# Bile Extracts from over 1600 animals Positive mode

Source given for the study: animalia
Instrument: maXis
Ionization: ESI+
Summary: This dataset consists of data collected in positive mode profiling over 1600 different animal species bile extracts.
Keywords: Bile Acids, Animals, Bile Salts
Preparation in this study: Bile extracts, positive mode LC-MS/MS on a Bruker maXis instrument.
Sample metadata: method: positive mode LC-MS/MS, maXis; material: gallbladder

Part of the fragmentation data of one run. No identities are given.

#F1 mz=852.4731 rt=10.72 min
784.4915 100
785.4827 70
669.4877 42
793.4692 34
850.5995 30
849.5925 29
146.9799 29
785.4266 17
670.4854 15
794.4929 13
184.0746 13
786.4865 12
850.5356 12
669.4283 12
786.4301 10
671.4933 7
528.2507 7
124.9331 7
786.2894 7
147.9849 6
784.3478 6
226.9547 6
669.3777 6
795.4894 6
109.1016 6
415.2108 6
794.4532 6
587.5500 5

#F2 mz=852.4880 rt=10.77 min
784.4845 100
785.4891 44
669.4759 28
849.6054 19
850.6085 17
146.9853 16
793.4742 15
184.0741 14
670.4652 10
226.9567 10
647.5001 9
185.9836 8
786.4989 8
528.2292 7
794.4797 7
852.4924 7
669.4021 6
849.5291 6
158.9634 6
647.4683 6
725.5491 5
349.2095 5
671.5060 4
349.1856 4
480.2392 4
398.2418 4
464.2352 4
817.5929 3

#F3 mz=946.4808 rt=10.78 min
810.5032 100
811.5013 55
808.4809 22
226.9541 18
810.4164 17
812.5078 14
158.9622 11
216.9185 10
810.3610 9
528.2338 9
809.4677 8
350.2146 8
604.5923 8
811.3983 8
404.9199 7
349.2231 7
814.5291 6
430.9128 6
167.9833 5
264.2719 5
812.3558 5
811.3654 5
147.1146 5
218.9139 5
674.5970 5
631.4415 5
625.5184 5
315.1902 4

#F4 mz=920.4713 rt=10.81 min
784.4905 100
785.4971 43
669.4865 17
226.9543 17
852.6867 13
852.5447 12
786.4954 10
917.6667 9
853.5507 9
852.4594 8
294.9375 8
793.4575 8
670.4965 7
669.4478 7
146.9779 7
378.9071 7
918.6891 6
853.4703 6
270.9795 5
855.6989 5
785.3344 5
851.6013 5
854.5626 5
430.9054 5
374.2208 4
167.9728 4
787.4894 4
506.2515 4

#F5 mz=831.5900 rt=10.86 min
831.5896 100
184.0735 30
146.9829 7
646.4792 5
226.9506 4
645.4891 4
828.5499 3
206.0401 3
652.6312 2
216.9232 2
623.4954 2
771.4711 2
185.0684 2
184.0293 2
829.5873 2
769.4965 1
815.5686 1
829.4947 1
647.4863 1
624.4216 1
692.6178 1
769.4673 1
770.4932 1
829.5509 1
109.0972 1
373.2121 1
226.8946 1
227.9581 1

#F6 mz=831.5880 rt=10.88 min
831.5888 100
184.0729 23
146.9807 4
645.4869 4
226.9497 2
769.4758 2
646.4482 2
770.4840 1
272.1024 1
829.5606 1
828.5399 1
771.4974 1
257.0703 1
692.6134 1
489.2446 1
167.9834 1
158.9632 1
647.5031 1
646.3876 1
612.3968 1
206.0407 1
185.0730 1
340.1684 1
173.0922 1
502.3180 1
135.1152 1
598.3245 1
649.5439 1

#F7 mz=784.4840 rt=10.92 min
784.4830 100
184.0716 56
164.0072 49
647.4905 44
645.4754 27
167.9782 26
120.9658 23
745.4741 23
463.2162 21
528.2441 17
625.5126 13
185.9885 12
349.2082 10
743.4623 10
647.3242 10
480.2417 9
339.2822 9
301.2078 8
182.0181 8
415.2294 7
623.4813 7
185.0790 7
626.5162 6
646.5527 6
648.5059 5
741.4391 5
646.4579 5
163.9478 5

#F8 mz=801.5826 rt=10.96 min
801.5816 100
242.0571 10
662.6029 7
619.4717 7
184.0707 5
243.0633 5
146.9850 5
663.6052 3
743.4623 3
241.0474 3
413.2648 2
192.0428 2
256.0742 2
597.4842 2
244.0602 2
620.4641 2
226.9519 2
191.0298 2
205.0474 2
257.0763 2
164.0113 1
773.5889 1
744.4545 1
414.2682 1
158.9660 1
164.9951 1
301.1449 1
663.4950 1

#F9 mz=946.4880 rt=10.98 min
810.5031 100
811.5100 40
808.4793 24
226.9471 20
810.4307 19
812.5192 18
809.5001 13
167.9839 10
808.4366 10
881.7711 10
264.2656 10
146.9762 9
216.9269 8
814.5458 8
810.3458 8
810.3012 7
528.2476 7
696.5137 7
820.5040 6
882.7544 6
881.8272 6
161.1389 6
270.9582 6
881.5757 6
362.9088 5
677.6176 5
880.7586 5
164.0942 5

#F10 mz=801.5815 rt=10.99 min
801.5807 100
242.0546 6
256.0672 3
243.0647 3
257.0772 3
184.0743 2
662.6117 2
619.4699 2
146.9824 2
205.0463 1
663.6065 1
241.0461 1
244.0658 1
773.5830 1
620.4837 1
743.4748 1
241.0276 1
226.9513 1
324.1328 1
193.0469 1
204.0398 1
213.0524 1
377.1723 1
258.0804 1
361.1779 1

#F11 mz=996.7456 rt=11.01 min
996.7382 100
226.9528 23
861.4745 7
725.5734 7
158.9625 6
726.5746 6
812.5143 5
994.7380 5
725.5319 5
860.5112 5
431.9193 4
803.5378 4
430.9230 4
662.5766 4
668.5602 4
792.4550 4
793.4863 4
166.1020 4

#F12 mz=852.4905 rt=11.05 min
784.4886 100
669.4706 44
785.4851 41
849.5788 26
184.0728 21
793.4752 19
146.9805 17
786.4998 14
158.9633 14
226.9565 13
670.4761 12
167.9772 12
669.3872 10
794.4678 10
670.4423 10
349.2028 10
528.2520 9
463.2316 9
850.5776 9
795.5107 8
849.5197 8
793.3913 7
794.4287 7
852.4918 7
480.2408 7
121.0945 6
163.1482 6
784.2939 6

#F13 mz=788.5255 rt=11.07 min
164.0081 100
647.5011 79
120.9669 50
648.5083 42
184.0742 34
745.4838 21
625.5129 21
785.4966 18
784.4839 15
339.2916 15
463.2074 13
786.5070 12
645.4884 12
649.5088 11
459.2440 9
626.5203 9
746.4612 9
167.9821 8
646.4764 8
145.9900 6
464.2253 6
743.4509 6
623.5089 5
203.1802 5
226.9522 5
188.0176 5
666.5284 5
648.3896 5

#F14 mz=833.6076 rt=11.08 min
833.6059 100
831.5979 44
184.0718 34
226.9494 7
646.4794 3
158.9668 3
146.9822 3
581.4495 3
271.0913 3
186.0760 3
242.0524 3
185.0806 3
167.9776 3
647.4404 2
705.4573 2
98.9860 2
759.5367 2
770.4927 2
294.9417 2
652.6083 2
829.5279 2
631.5864 2
831.3613 2
227.0599 2
630.5661 2
706.2802 2
773.4961 2
647.4943 2

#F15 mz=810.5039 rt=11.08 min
810.5051 100
184.0754 60
808.4854 30
528.2484 26
167.9791 22
506.2548 13
185.9933 13
463.2205 11
146.9827 9
349.2142 9
350.2159 8
529.2452 8
674.6088 7
441.2221 7
671.5045 6
631.4563 6
769.4570 6
808.4332 6
328.2332 5
808.3513 5
164.0032 5
98.9733 5
767.4747 5
301.1506 5
675.5976 5
327.2034 4
105.0693 4
806.5934 4

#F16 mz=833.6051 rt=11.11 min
833.6036 100
184.0709 43
831.5952 37
226.9499 10
646.4918 7
146.9823 6
158.9655 6
257.0804 5
802.5836 5
185.0727 4
759.5696 4
167.9752 3
801.5829 3
830.5845 3
831.6849 3
831.4451 2
422.2019 2
243.0686 2
185.9944 2
190.0452 2
776.6072 2
478.3424 2
630.5695 2
770.4876 2
362.9268 2
186.0748 2
762.9590 2
216.9220 2

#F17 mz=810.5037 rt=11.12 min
810.5041 100
184.0723 53
167.9787 30
185.9881 15
528.2474 14
327.2180 14
463.2173 12
441.2388 11
808.4856 11
349.1911 9
506.2321 8
464.2281 8
185.0734 8
146.9809 7
506.2755 7
808.4362 7
120.9641 7
631.4662 6
808.3750 6
301.2093 6
674.5943 6
806.5446 6
767.4438 5
124.9376 5
264.2687 5
672.5146 4
226.9466 4
164.0117 4

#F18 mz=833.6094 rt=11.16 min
833.6017 100
184.0726 31
801.5790 10
831.5867 9
802.5856 8
243.0619 8
801.5374 5
803.5908 5
759.5748 5
257.0699 4
244.0599 3
185.0748 3
773.5577 3
226.9462 3
274.0804 3
146.9791 3
243.0243 3
760.5554 3
804.6089 3
760.5899 2
804.5324 2
273.0809 2
774.6026 2
803.5132 2
815.5833 2
124.9986 2
831.5156 2
761.5853 2

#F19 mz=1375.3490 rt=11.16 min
1375.3472 100
1373.3590 51
355.0703 19
356.0686 12
430.0853 11
371.0921 11
357.0631 11
372.1057 10
429.0939 9
373.0916 8
299.0535 7
446.1194 6
445.1202 6
360.0290 6
447.1046 5
431.0797 5
1373.1630 5
361.0285 5
446.0940 5
432.0814 4
297.0871 4
301.0601 4
358.0544 4
374.1043 4
504.1105 3
239.0905 3
359.0394 3
447.0776 3

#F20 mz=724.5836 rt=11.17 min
656.5947 100
657.5953 50
542.4851 30
685.4440 15
666.4796 14
666.4271 11
543.5062 9
658.5937 9
543.4592 6
657.3662 6
667.4558 6
685.3658 6
657.4648 6
502.4969 6
656.4108 5
316.9464 5
520.5054 5
112.1137 4

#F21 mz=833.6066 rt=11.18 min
833.6075 100
184.0740 16
801.5895 13
243.0593 9
802.5928 9
760.5800 6
759.5729 6
831.5913 5
803.5775 4
774.5897 3
773.5811 3
185.0791 2
804.6035 2
646.4963 2
124.9964 1
325.1392 1
226.9479 1
257.0806 1
270.0920 1
231.0607 1
273.0703 1
288.0981 1
192.0383 1
256.0703 1
146.9831 1
214.0639 1
805.6197 1
228.0501 1

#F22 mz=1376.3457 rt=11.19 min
1374.3455 100
1376.3356 86
1373.3462 79
447.1229 11
1373.1998 10
356.0763 9
355.0723 8
373.0911 8
357.0637 7
445.1115 6
372.1078 6
371.1030 5
430.0914 5
1373.1151 5
429.0905 5
300.0627 5
285.0082 5
299.0598 4
1374.0441 4
226.9482 4
375.0787 4
301.0638 4
373.0432 4
359.0140 4
372.0423 4
430.9042 4
432.0748 4
361.0173 4

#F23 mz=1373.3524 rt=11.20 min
1373.3502 100
355.0678 37
371.0954 29
372.1020 25
429.0902 24
299.0667 23
356.0716 21
373.0883 19
445.1181 15
225.0329 11
430.0821 10
447.1127 10
446.1129 10
503.1056 9
359.0126 9
357.0751 9
223.0628 8
374.0846 8
300.0534 8
360.0208 7
375.0847 6
431.0511 6
433.0721 6
369.1069 6
431.0960 6
297.0898 5
355.0035 5
239.0923 5

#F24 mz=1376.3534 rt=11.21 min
1374.3473 100
1376.3544 79
1373.3472 70
357.0661 10
373.1003 9
1374.1116 8
1373.1753 7
356.0612 7
371.1103 6
372.0915 6
431.0899 5
374.0845 5
1373.9908 5
359.0302 5
431.0564 4
429.1005 4
299.0642 4
433.0345 3
355.0462 3
300.0386 3
433.0867 3
241.0984 3
448.1053 3
445.1083 3
1373.8494 3
430.0290 2
429.0691 2
295.1031 2

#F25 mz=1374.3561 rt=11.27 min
1374.3466 100
355.0691 27
371.0916 17
429.0877 15
356.0724 15
373.0980 13
372.1003 13
430.0874 12
359.0204 12
299.0623 9
300.0652 9
357.0610 9
374.0913 8
445.1104 8
446.1270 8
447.1160 7
224.0650 6
446.0937 6
361.0132 6
358.0671 6
239.0886 6
240.0919 5
445.0653 5
362.0190 5
431.0825 5
167.0581 5
433.0522 4
301.0560 4

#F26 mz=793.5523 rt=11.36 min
184.0727 100
666.4828 18
164.0094 16
656.5833 15
120.9679 14
197.0806 11
175.1490 11
626.5104 9
649.5130 9
161.1395 9
657.5540 8
790.5430 7
657.6068 7
542.4895 7
789.5204 6
167.9809 6
651.5357 6
650.5090 5
543.4981 5
648.5001 5
649.4698 5
725.5457 5
753.4880 5
239.2384 5
625.4066 5
746.4778 5
753.5373 5
172.0971 5

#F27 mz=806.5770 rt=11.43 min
184.0716 100
670.6015 44
671.6061 20
146.9800 11
672.6130 7
185.0760 6
620.4637 4
167.9800 3
744.4436 3
619.4509 3
743.4651 3
806.5659 2
803.5076 2

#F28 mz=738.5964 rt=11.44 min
670.6066 100
671.6108 44
672.6138 11
313.2660 8
599.5042 7
600.5007 4
670.4681 3

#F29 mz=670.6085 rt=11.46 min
670.6062 100
670.4086 2
670.2274 1
670.3441 1

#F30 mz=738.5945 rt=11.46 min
670.6083 100
671.6086 49
672.6165 16
671.4988 7
670.4611 6
599.4966 6
313.2744 5
670.3809 4
184.0731 2
673.6202 2
314.2669 2

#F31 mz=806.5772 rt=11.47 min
184.0717 100
670.6072 64
671.6100 32
672.6017 6
146.9811 6
670.4899 5
619.4645 3
185.0776 3
620.4639 3
186.0747 2
802.5432 2
744.4833 2
803.5141 2

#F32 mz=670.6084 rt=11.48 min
670.6080 100
670.3514 1
670.3895 1

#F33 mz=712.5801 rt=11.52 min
644.5927 100
645.5939 53
646.5920 12
644.4594 7
646.5473 5
644.4106 4
645.4338 2

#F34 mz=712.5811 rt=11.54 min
644.5914 100
645.5977 40
646.5906 11
645.4398 2

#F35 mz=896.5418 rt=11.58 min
645.4905 100
828.5507 95
829.5623 83
769.4801 79
146.9815 42
770.4858 42
646.4930 38
770.4360 24
830.5509 19
164.9889 19
829.4885 18
623.5049 16
645.3730 13
771.4911 11
828.4210 9
647.4907 9
828.3441 8
147.1205 7
641.5036 6
615.4803 6
602.5281 5
624.5227 5
379.9269 5
489.2067 5
506.2340 5
767.4466 5
810.5104 5
811.5083 5

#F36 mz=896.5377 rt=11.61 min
645.4772 100
828.5590 81
769.4709 65
828.5037 57
829.5568 56
146.9816 41
646.4901 41
770.4787 36
623.4958 24
771.4746 12
830.5426 12
646.3980 10
617.4894 9
645.3621 8
337.2636 8
894.6696 7
770.3922 7
828.3932 7
624.5047 7
647.5149 6
769.2975 6
826.4564 6
625.5233 6
831.5935 5
513.2324 5
164.9894 5
769.3647 5
765.4962 5

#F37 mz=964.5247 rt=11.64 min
828.5500 100
645.4702 65
769.4816 65
146.9826 42
829.5420 41
770.4851 35
646.4893 34
829.4869 32
828.4441 15
830.5527 15
770.3758 10
828.3960 10
623.5212 10
647.4559 9
830.4697 9
643.4512 8
513.2365 8
771.4482 7
619.4808 6
771.4857 6
623.4811 6
643.3936 6
485.0748 6
898.5317 6
226.9550 5
173.1341 5
624.4896 5
828.3414 5

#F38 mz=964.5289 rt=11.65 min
828.5467 100
769.4834 80
645.4960 61
829.5612 52
146.9825 44
645.4581 36
646.4870 29
771.4749 28
770.4901 26
830.5745 17
624.5161 13
164.9939 13
645.3785 10
623.5049 10
647.4918 10
769.3856 9
226.9518 8
831.5841 7
764.4863 7
109.1055 6
225.1046 6
489.2656 5
243.9403 5
830.4408 5
223.0682 5
770.3950 5
831.5274 5
140.9731 5

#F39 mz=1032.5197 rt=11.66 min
828.5541 100
829.5525 39
769.4745 28
645.4889 24
770.5029 14
146.9801 11
646.4689 9
226.9517 8
644.5855 8
830.5891 7
830.5363 6
413.2604 6
828.4095 6
829.4290 5
270.9821 5
770.4066 5
414.2714 5
896.4451 5
860.3903 4
769.3824 4
826.4153 4
623.4817 4
897.4845 4
369.8697 4
215.1459 4
671.6137 4
814.5329 4
896.5516 4

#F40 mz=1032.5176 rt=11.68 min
828.5506 100
829.5685 51
829.5024 34
769.4547 31
645.4744 23
146.9804 21
770.4785 16
644.5828 11
896.5487 10
226.9493 10
830.5483 10
771.4490 9
828.3574 9
829.3268 7
1028.7483 7
270.9742 7
311.9990 7
646.5072 7
828.4277 7
296.1010 6
624.5047 5
830.4435 5
646.4675 5
779.5483 5

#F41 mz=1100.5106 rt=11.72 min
828.5499 100
829.5622 53
769.4744 30
829.4974 24
645.4928 15
830.5529 15
646.4954 12
770.4563 12
829.4472 12
146.9776 11
831.5632 11
226.9486 10
828.4150 10
826.4515 7
243.9446 7
802.5574 7
648.5201 7
896.5266 6
832.6078 6
830.4836 6
771.4969 6
362.9305 6
831.4765 5

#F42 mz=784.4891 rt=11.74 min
184.0729 100
164.0071 16
784.4843 16
647.4970 14
167.9840 7
745.4921 5
645.5934 5
647.4408 5
185.0751 5
146.9789 4
644.5915 4
625.5306 4
186.0708 4
645.5000 4
480.2525 4
646.5877 3
339.2882 3
648.5007 3
203.1769 2
646.5016 2
185.9865 2
97.0988 2
120.9643 2
645.4347 2
226.9348 2
528.2516 2

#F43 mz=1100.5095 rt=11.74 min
828.5624 100
829.5650 40
829.5170 31
769.4806 30
646.4821 24
828.4658 22
830.5657 17
645.4750 16
828.3958 14
770.4683 12
802.5075 11
769.4184 10
826.5167 7
146.9895 7
896.5142 7
829.4477 6
779.5153 6
830.4299 6
830.4990 6
778.5258 6
184.0686 6
689.6265 5
314.8589 5
270.9775 5
811.5223 5
810.5836 5
1026.4707 5

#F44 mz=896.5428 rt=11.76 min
645.4847 100
828.5523 98
769.4789 82
146.9815 78
829.5494 41
646.4858 40
770.4857 34
647.4816 12
623.4934 12
830.5530 11
645.3685 8
830.5100 7
771.4888 7
645.3170 6
513.2545 6
624.4687 5
337.2780 4
894.6888 4
646.3339 4
893.6370 4
829.3737 4
164.9881 4
624.4226 4
226.9517 3
624.5137 3
478.3281 3
828.3540 3
828.3129 3

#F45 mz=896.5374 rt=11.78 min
828.5499 100
645.4850 86
769.4778 63
146.9801 42
646.4886 41
829.5476 38
770.4794 34
623.5037 28
647.4970 14
830.5632 13
771.4956 9
624.4932 7
828.3951 6
646.3982 4
831.5627 4
894.6751 4
828.3204 4
771.4595 4
158.9645 4
829.3766 4
893.6583 3
513.2391 3
441.2358 3
827.5537 3
513.2124 3
623.4179 3
337.2726 2
769.2843 2

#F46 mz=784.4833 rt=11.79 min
184.0736 100
784.4853 22
647.4937 17
644.5967 8
185.0757 7
164.0082 7
645.6060 7
745.4617 6
645.4780 5
463.2129 4
120.9663 4
124.9965 4
349.2118 3
646.6133 3
167.9750 3
185.9869 3
625.5403 3
146.9825 3
745.4194 3
480.2496 2
647.4155 2
648.4679 2
528.2394 2
528.2143 2
301.1922 2
415.2227 2
623.4971 2
506.2767 2

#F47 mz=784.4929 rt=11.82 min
184.0723 100
784.4889 20
647.5035 14
164.0113 11
185.0700 8
645.5941 6
644.6058 5
528.2516 5
745.4800 5
167.9780 4
463.2226 4
625.5262 3
120.9682 3
645.4847 3
463.1939 2
575.4933 2
646.5987 2
146.9836 2
185.9892 2
186.0681 2
647.2692 2

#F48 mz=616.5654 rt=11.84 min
616.5636 100
332.2926 11
310.3042 6
249.1449 4
311.3064 4
226.9413 4
283.2786 3

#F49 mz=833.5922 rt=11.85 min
184.0722 100
646.4843 41
146.9807 38
647.4913 22
829.5576 18
770.4786 18
771.4806 11
645.4841 9
830.5626 9
146.9563 7
625.5115 6
624.5201 6
648.5068 6
831.5629 6
625.4732 5
185.0721 5
771.4234 5
759.5605 4
164.9941 4
624.4840 4
148.9824 4
648.4359 4
184.0174 4
830.4630 4
147.9912 4
772.4861 4
626.4896 3
581.4562 3

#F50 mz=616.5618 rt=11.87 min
616.5551 100
310.3064 10
332.2773 4
224.0584 3
343.2057 3

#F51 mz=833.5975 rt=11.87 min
184.0721 100
146.9816 44
646.4868 43
647.4876 27
770.4859 26
829.5408 19
771.4875 17
833.6062 13
645.4850 12
830.5427 12
648.4941 8
624.4769 8
624.5214 8
772.4913 5
185.0724 5
164.9916 5
759.5599 5
647.4006 4
830.4722 4
770.3942 4
146.9489 4
442.2281 3
801.5737 3
652.6063 3
147.9699 3
514.2253 3
831.6055 3
186.0815 3
